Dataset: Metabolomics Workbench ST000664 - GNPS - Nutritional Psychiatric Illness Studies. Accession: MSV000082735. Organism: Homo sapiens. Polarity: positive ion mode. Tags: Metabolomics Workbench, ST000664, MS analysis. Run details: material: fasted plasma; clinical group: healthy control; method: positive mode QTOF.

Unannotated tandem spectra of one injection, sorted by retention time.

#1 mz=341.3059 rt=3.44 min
57.0327 4
59.0629 30
83.0845 3
152.0620 17
154.9539 4
159.0040 6
160.9944 12
171.0533 2
177.0090 2
181.0700 4
229.0387 9
259.0527 19
296.2950 29
296.3066 5
341.3086 100

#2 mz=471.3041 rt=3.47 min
164.8866 13
195.0296 53
217.0128 51
327.0675 44
349.2373 64
351.2512 37
370.1165 38
411.0195 83
411.0538 70
411.1468 30
411.2742 50
413.2715 100
415.2579 30
418.3646 91
436.3734 62
436.4116 34
454.2119 52
454.2316 35

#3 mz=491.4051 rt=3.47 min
59.0643 30
100.1121 7
101.1104 1
116.9675 2
195.0339 17
233.0033 1
267.0434 2
297.1337 7
409.2653 2
409.3017 8
431.2298 13
431.2483 31
432.2395 3
474.3729 9
491.4009 100

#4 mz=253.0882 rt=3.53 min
59.0634 36
88.9378 3
92.9317 1
114.9508 2
116.9686 77
134.9792 6
152.9890 3
195.0365 100
253.0886 9

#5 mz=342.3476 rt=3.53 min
59.0629 100
116.9765 4
146.0551 7
180.9779 11
195.0356 32
284.2809 3
284.3071 28
325.3076 9
342.3502 27

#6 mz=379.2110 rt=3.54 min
101.0595 5
121.0274 12
149.0255 80
172.9388 7
196.9403 26
214.9544 100
217.0101 4
217.0249 30
255.0031 17
256.9748 47
256.9970 9
258.9482 13
258.9550 26
279.0888 9
280.0882 22
316.9383 24
319.0019 19
379.2097 5

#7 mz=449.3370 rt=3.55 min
59.0629 100
83.0854 2
116.9639 6
147.0701 4
153.0941 4
195.0306 3
195.0398 14
195.1283 2
197.0467 8
255.0933 3
330.9310 11
336.2591 3
342.3109 20
345.1395 3
372.0978 5
389.2782 7
414.3243 33
414.3561 6
431.3667 27
432.3309 9
432.3518 14
449.3355 92

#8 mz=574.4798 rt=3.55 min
145.0987 3
159.1049 3
175.1497 5
195.0443 24
251.1985 3
261.2168 3
277.2217 26
279.2236 14
279.2423 18
321.2455 4
397.3334 5
441.9833 6
445.3365 6
447.3432 6
521.4235 3
521.4406 6
539.3871 3
539.4288 5
539.4495 29
556.4429 3
557.4003 19
557.4547 100

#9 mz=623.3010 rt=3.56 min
59.0632 10
195.0351 3
217.0216 1
295.0026 2
310.9979 1
329.0134 3
355.2320 1
371.0544 31
371.0827 2
429.1152 5
429.2243 3
469.1943 2
487.2149 1
487.2439 3
545.2621 2
561.2695 14
563.2254 4
565.0822 3
565.0966 3
579.0078 4
605.0025 1
623.3008 100

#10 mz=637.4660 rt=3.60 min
59.0634 7
133.0845 11
195.0341 6
221.1409 3
297.3203 3
341.3361 5
353.2233 7
397.2682 10
401.1826 4
443.2385 4
443.3488 9
481.2225 4
503.2827 3
555.2285 4
577.2970 10
581.2162 5
581.2446 17
601.4028 8
628.9573 5
628.9910 3
629.4391 3
637.4672 100

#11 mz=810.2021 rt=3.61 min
184.0747 4
557.1637 3
616.1752 100
616.3799 1
616.4551 2
709.0253 2
727.0548 1
748.2089 1
748.3691 3
793.5111 2
810.2007 70

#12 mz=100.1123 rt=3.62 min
53.0068 1
53.0414 4
55.0574 100
56.9660 1
59.0637 3
83.0880 70
100.1142 55

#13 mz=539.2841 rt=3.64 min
180.9788 2
194.9948 1
195.0370 5
213.0085 7
405.2271 16
423.2391 2
447.1872 1
465.2506 2
479.2627 100
482.4341 1
539.2872 37

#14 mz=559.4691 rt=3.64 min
59.0638 1
201.0437 36
219.0558 6
279.2262 3
283.0562 2
305.2856 2
365.1321 2
365.2292 2
365.3282 17
365.3546 1
375.3110 1
421.2021 4
455.2245 6
461.3638 4
479.2773 2
485.3539 1
497.2504 1
499.1515 5
499.2209 5
523.4626 7
541.4631 2
559.4744 100

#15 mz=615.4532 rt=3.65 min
89.0617 4
133.0856 5
135.1184 5
195.0317 6
217.0185 3
281.2455 16
282.2508 8
299.2597 3
300.2612 6
317.2631 5
318.2715 9
421.1790 4
481.2136 22
495.2021 4
553.2407 3
555.2476 46
597.4369 3
598.4537 8
598.5047 5
606.9332 20
607.4444 6
615.4518 100

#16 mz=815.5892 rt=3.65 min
184.0753 1
323.2265 32
341.2311 3
341.2487 2
397.2623 11
415.2744 9
457.2829 100
475.3084 1
621.4565 2
621.5054 2
663.4814 1
663.5030 1
663.5298 4
681.5306 12
755.5281 5
755.5639 26
815.5875 97

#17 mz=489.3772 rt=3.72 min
139.1154 4
145.9778 9
181.9536 37
195.0315 8
294.9926 4
323.2319 9
338.2020 7
341.3075 18
397.3189 12
415.2769 5
417.2364 7
448.2084 100
472.2774 26
472.8204 10
489.3740 15

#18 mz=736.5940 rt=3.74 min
223.0491 2
245.1587 6
267.2677 3
268.2712 3
323.2258 8
341.3045 13
342.3071 18
343.3118 9
359.3148 16
360.3179 26
361.3201 15
376.3419 8
377.0847 2
377.3448 13
378.2898 100
378.3459 9
378.7900 5
397.2630 2
415.2719 6
557.4424 99
557.9442 8
736.5949 16

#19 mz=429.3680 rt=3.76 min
81.0715 4
165.0893 100
165.1010 30
165.1109 11
383.3265 95
383.3484 25
429.3709 67

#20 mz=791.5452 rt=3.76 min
323.2254 22
341.2345 4
397.2601 10
415.2734 10
433.2391 8
489.3099 2
489.3311 1
576.4183 1
607.4979 1
612.3833 1
663.5180 18
681.5298 24
755.5674 29
791.5450 100

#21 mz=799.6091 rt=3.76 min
175.0483 4
307.2470 4
323.2213 2
381.2827 1
381.2985 1
399.2965 14
417.3126 2
423.3009 3
440.9776 4
441.2387 2
441.3035 100
441.9852 2
647.5391 4
647.5667 2
665.5444 16
665.5862 4
721.5655 3
721.6113 1
739.5880 79
739.6576 1
799.6085 58

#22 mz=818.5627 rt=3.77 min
323.2259 16
341.2342 3
397.2638 6
415.2743 2
458.2818 1
459.2867 1
460.2580 60
478.2678 3
663.5272 1
681.5292 3
682.5370 1
755.5729 4
756.5688 3
758.5815 2
815.9581 1
818.5651 100

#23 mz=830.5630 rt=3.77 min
184.0728 6
323.2300 3
338.1973 39
341.2974 3
341.3066 11
356.2066 8
412.2477 12
430.2484 5
454.2495 23
460.2634 6
472.2547 84
472.3442 5
678.4890 16
696.5015 15
696.5249 13
697.5198 12
734.5154 4
752.4904 5
752.5405 36
770.4952 4
770.5406 100
830.5625 52

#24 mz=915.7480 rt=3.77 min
245.1582 1
323.2242 1
378.2887 53
378.7941 4
415.2729 1
451.1864 1
481.1839 2
555.6659 2
557.2477 1
557.4424 100
557.5245 1
557.9427 9
736.5947 21
737.0991 4
855.4783 2
855.5046 1
915.7535 3

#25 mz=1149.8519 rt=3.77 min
323.2282 1
397.2614 2
415.2714 2
433.2409 3
663.5212 4
681.5321 5
755.5656 19
791.5430 100
1149.8496 11

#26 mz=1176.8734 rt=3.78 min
323.2256 2
415.2779 1
460.2573 18
663.5200 1
664.5320 1
681.5228 1
682.5359 1
755.5682 15
756.5652 30
816.5999 1
817.5911 3
818.5643 100
1114.8743 3
1176.8821 6

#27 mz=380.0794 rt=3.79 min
57.0746 4
116.9870 6
270.2835 27
344.3083 35
344.3270 20
345.3275 100
363.3299 56

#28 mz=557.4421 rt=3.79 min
57.0769 1
112.0293 2
131.0018 4
223.0490 6
245.1589 8
267.2654 2
323.2268 27
341.2385 2
341.2564 1
341.3113 6
377.1263 2
378.2893 100
378.7788 1
378.8046 2
397.2746 2
415.2722 19
489.3344 1
557.4434 47

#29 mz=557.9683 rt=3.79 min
112.0290 3
131.0008 6
223.0507 8
245.1591 11
323.2266 35
324.2317 11
341.2390 6
341.2789 1
341.3071 4
342.3075 2
378.2903 76
378.7308 1
378.7916 100
379.2918 3
397.2595 3
398.2691 1
415.2654 10
415.2845 5
416.2678 4
416.2904 2
433.2882 2
489.3023 2

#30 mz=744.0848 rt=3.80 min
157.0667 10
184.0731 14
238.0249 8
341.3050 8
342.3083 21
381.2890 13
381.3017 46
382.3040 9
383.3054 12
385.3159 11
385.7769 38
412.2348 6
430.2466 34
441.3222 13
441.3379 14
442.3418 55
486.2641 13
564.9245 75
608.5612 11
608.5867 11
708.6013 100
744.0783 10

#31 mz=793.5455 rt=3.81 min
323.2256 13
324.2301 2
325.2353 1
341.2348 3
379.2491 1
397.2605 8
398.2594 1
415.2732 6
416.2864 1
417.2615 1
433.2806 1
434.2347 1
435.2352 6
435.3798 4
489.3126 2
663.5219 10
665.5295 3
681.5305 14
683.5369 5
755.5681 18
757.5680 6
793.5402 100

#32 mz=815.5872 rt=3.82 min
323.2261 26
341.2358 5
397.2628 12
415.2722 6
455.8279 1
457.2834 100
475.2930 2
489.3063 1
663.5228 11
681.5273 12
755.5665 45
815.5886 96

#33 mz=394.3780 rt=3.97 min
59.0633 100
89.0625 3
146.8741 3
148.8900 4
149.0235 3
150.0271 4
152.0344 2
177.1140 2
195.0427 2
195.1234 13
200.0474 4
232.9840 20
293.0084 18
293.1838 2
311.0177 3
334.0346 3
353.0436 2
359.2132 2
377.2520 5
377.2738 4
377.3314 14
394.3777 44

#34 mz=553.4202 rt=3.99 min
59.0644 11
116.9709 10
195.0366 100
195.0588 6
323.2309 7
371.0410 5
397.2621 12
419.1879 8
433.0142 4
433.2398 16
433.2564 5
455.2192 4
457.2719 5
457.2907 15
489.4660 5
493.1855 4
493.2138 4
493.2353 4
493.3015 10
517.4667 11
523.1552 4
553.4177 91

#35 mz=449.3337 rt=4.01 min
59.0627 100
116.9669 8
155.0087 2
195.0378 12
197.0492 3
254.0817 5
255.0008 5
255.0200 2
255.1315 4
255.1891 2
284.9809 2
324.3198 2
330.9438 3
346.9233 3
368.3512 5
372.9762 2
381.2916 2
407.2477 2
414.3270 5
417.3433 2
431.0175 5
449.3355 84

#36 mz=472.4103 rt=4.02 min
59.0628 35
59.0764 14
88.0761 7
100.1137 10
175.1394 11
206.0165 15
278.0876 7
278.2477 7
338.2013 53
341.2881 8
341.3050 23
391.3944 20
409.3960 47
409.4176 11
412.2381 27
413.2723 42
440.1573 17
454.2469 22
454.3101 17
455.2582 31
455.3440 26
472.4133 100

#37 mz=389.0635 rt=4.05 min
116.9686 29
134.9791 5
152.9898 2
195.0365 100
329.0058 2
371.0544 21
389.0668 7

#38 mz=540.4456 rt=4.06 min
89.0625 4
133.0873 9
165.0957 3
177.1080 6
195.0374 12
209.1451 2
211.0937 2
253.1061 2
283.1693 1
327.1989 27
405.2303 1
405.2510 1
406.2185 5
460.2679 2
479.2566 2
480.2690 22
504.2402 1
505.3326 2
523.2864 10
523.3634 2
523.4014 11
540.4390 100

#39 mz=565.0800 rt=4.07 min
116.9691 4
159.0146 1
195.0369 27
268.9511 3
295.0019 1
310.9969 5
329.0082 13
353.0397 3
371.0539 100
505.2723 1
565.0861 10

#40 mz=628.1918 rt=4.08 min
73.0491 2
207.0320 5
223.0633 22
241.0751 4
266.9986 15
281.0515 18
297.0821 9
299.0673 2
341.0181 19
355.0701 97
359.0415 2
369.9242 2
371.1006 100
389.1044 2
415.2548 4
429.0898 14
445.1185 30
504.2276 3
593.1517 8
611.1590 4
611.2863 6
628.1964 56

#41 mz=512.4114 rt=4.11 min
89.0592 12
118.9056 2
133.0842 28
195.0353 6
219.1700 16
219.1919 11
327.1972 100
327.2270 12
351.1308 12
390.9737 28
391.9621 4
391.9872 4
452.0034 14
452.2990 32
495.3736 38
495.4044 34

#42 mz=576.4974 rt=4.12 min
81.0704 3
95.0875 3
109.0993 2
137.1318 2
149.1310 2
151.1490 2
173.1310 3
209.1528 5
217.0136 3
261.2159 4
279.2303 58
305.2481 4
439.4296 4
447.3468 7
457.2849 2
523.4420 6
541.4351 3
541.4709 8
558.4739 2
559.4227 3
559.4726 100
576.4951 82

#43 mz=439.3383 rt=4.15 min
59.0632 3
133.0840 2
163.1084 2
214.9549 18
239.1521 13
256.9011 2
281.2481 12
316.8953 3
333.3111 1
337.3051 3
422.3549 9
439.3364 100

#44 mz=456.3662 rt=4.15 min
57.0777 14
83.0880 13
219.1995 10
261.1333 11
279.2374 25
281.2382 14
292.0307 14
297.2366 11
315.2907 9
315.3081 20
323.2318 13
333.3039 12
333.3221 27
344.9477 21
351.3195 27
351.3369 25
361.2996 31
415.2689 31
421.3530 13
439.3171 10
439.3417 100
439.3744 29

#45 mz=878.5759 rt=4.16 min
415.1705 8
471.2253 8
471.2465 4
527.2961 35
563.2137 7
563.2243 2
581.2384 6
583.3729 4
619.2988 6
637.3076 2
675.3447 11
693.3512 24
731.4066 24
731.4435 1
749.4054 7
749.4272 11
749.4553 2
787.4679 2
805.5010 8
843.5455 6
843.5600 4
878.5703 100

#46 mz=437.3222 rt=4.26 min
57.0724 1
59.0623 2
100.1140 4
167.0351 2
256.2608 2
256.9637 10
274.9706 2
322.9041 1
337.2622 1
338.3389 11
377.1932 1
437.3213 100

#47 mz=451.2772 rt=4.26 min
59.0630 100
79.0524 3
153.1249 6
195.0315 17
214.9441 14
390.9738 31
391.2250 6
434.3218 19

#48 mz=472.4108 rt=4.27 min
59.0632 65
188.1322 26
338.2427 25
338.2637 20
341.2981 20
413.2674 57
472.4151 100

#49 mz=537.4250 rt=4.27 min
59.0625 14
149.0385 1
195.0380 2
239.0030 2
239.0157 1
282.0363 1
282.0541 2
372.9253 1
390.7380 1
417.1705 3
457.3520 5
463.1920 1
475.2414 1
476.9831 8
477.0885 1
477.3339 4
504.1093 4
537.4249 100

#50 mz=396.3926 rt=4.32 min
57.0723 4
59.0632 28
71.0884 7
73.0692 2
101.0597 8
113.1333 11
119.0706 4
149.0235 100
195.0413 2
201.0592 2
202.0510 2
216.9465 2
249.0735 16
261.1476 10
277.0245 2
309.0459 4
361.1933 2
361.3529 3
379.2114 36
379.2586 8
379.3011 4
396.3936 24

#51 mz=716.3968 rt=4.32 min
119.0870 19
133.0913 2
137.0140 2
219.0923 3
285.1726 8
395.2087 2
405.2032 5
417.3592 3
431.2241 14
431.2405 2
497.2140 7
539.2748 11
563.2780 16
563.2935 9
565.2752 6
565.3058 27
565.3488 6
573.4039 15
620.4279 5
699.3656 100
699.5112 10
699.5430 5

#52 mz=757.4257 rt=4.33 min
59.0636 6
184.0727 1
369.3763 3
633.1514 1
653.3803 8
695.2089 2
695.3745 4
740.5535 2
757.4235 100

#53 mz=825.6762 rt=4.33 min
59.0515 1
117.0920 3
175.1326 8
233.1749 6
291.2162 4
349.2580 3
407.3006 2
539.6517 1
541.3916 100
807.5620 1
808.6497 29
825.6722 61

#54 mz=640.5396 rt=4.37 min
88.0788 1
89.0597 2
133.0852 3
133.0904 1
177.1068 1
195.0393 1
229.1531 1
447.4227 8
486.2541 1
560.4070 2
577.4247 2
582.3918 1
582.4481 1
599.4293 1
604.4214 1
604.4474 5
622.4402 1
623.3560 1
623.4553 3
623.4987 14
623.5239 8
640.5341 100

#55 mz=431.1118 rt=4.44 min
98.0960 1
116.9676 16
134.9780 4
152.9910 2
156.1390 2
174.1470 2
175.1513 4
195.0350 70
237.0835 100
297.2697 3
298.2813 3
368.8577 1
370.9314 1
413.2715 3
413.3218 2
414.3524 3
431.1161 16

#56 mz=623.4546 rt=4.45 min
59.0639 20
59.0724 10
59.0866 12
195.0342 11
371.0526 100
390.8607 21
429.2284 11
515.1808 6
528.2086 50
561.2659 35
561.7703 25
606.4655 6

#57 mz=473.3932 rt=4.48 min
59.0631 100
116.9667 13
134.9763 7
195.0369 87
237.0841 36
279.0934 40
279.1137 11
413.2155 10
473.3914 98

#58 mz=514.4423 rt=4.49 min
55.0576 2
59.0655 3
83.0883 10
100.1118 80
129.9577 1
419.3464 33
419.3573 6
419.3806 7
456.4048 32
461.3621 2
479.3266 9
496.3741 5
497.3918 19
514.4355 100

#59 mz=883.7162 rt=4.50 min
59.0520 1
117.0915 3
175.1325 9
233.1737 6
291.2168 5
349.2602 4
407.3028 3
465.3322 1
599.4347 100
866.6905 32
883.7141 86

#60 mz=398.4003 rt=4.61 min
57.0739 2
59.0633 31
60.0666 8
69.0703 2
83.0912 3
95.0867 3
97.1055 3
111.0813 2
114.0893 5
121.0990 4
125.0979 2
128.1079 2
149.1432 3
153.1299 2
163.1494 3
303.3037 9
321.3138 12
322.3204 9
338.3417 100
339.3434 43
381.2063 4
398.3981 15

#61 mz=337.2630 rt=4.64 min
59.0628 17
116.9656 5
116.9757 1
126.0946 3
129.0676 3
130.9084 3
141.1097 1
143.1210 2
174.9243 5
195.0340 3
201.0486 12
201.0618 6
216.9509 7
216.9658 2
232.9891 3
237.0892 5
254.9798 8
276.1357 4
277.0179 12
279.0970 100
281.1607 2
307.2303 4

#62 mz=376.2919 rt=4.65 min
57.0724 3
71.0891 5
83.0921 1
95.0849 3
97.1016 2
111.1217 2
123.1187 2
127.1467 2
151.1440 2
182.1939 3
249.2599 1
256.9673 18
267.2672 22
274.9845 6
285.2863 2
315.9880 5
316.0096 5
341.1634 2
341.2573 5
341.3069 100
359.3162 57
374.2716 2

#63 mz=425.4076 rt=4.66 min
59.0628 3
70.0650 2
88.0774 100
147.1163 2
149.0283 3
172.9780 5
195.0328 3
239.0021 7
239.1387 5
244.9416 2
304.9623 5
321.0390 1
322.9695 3
351.2637 9
365.1303 3
365.1883 5
365.3138 3
365.3427 5
369.2627 2
407.3919 2
408.3377 6
425.4104 55
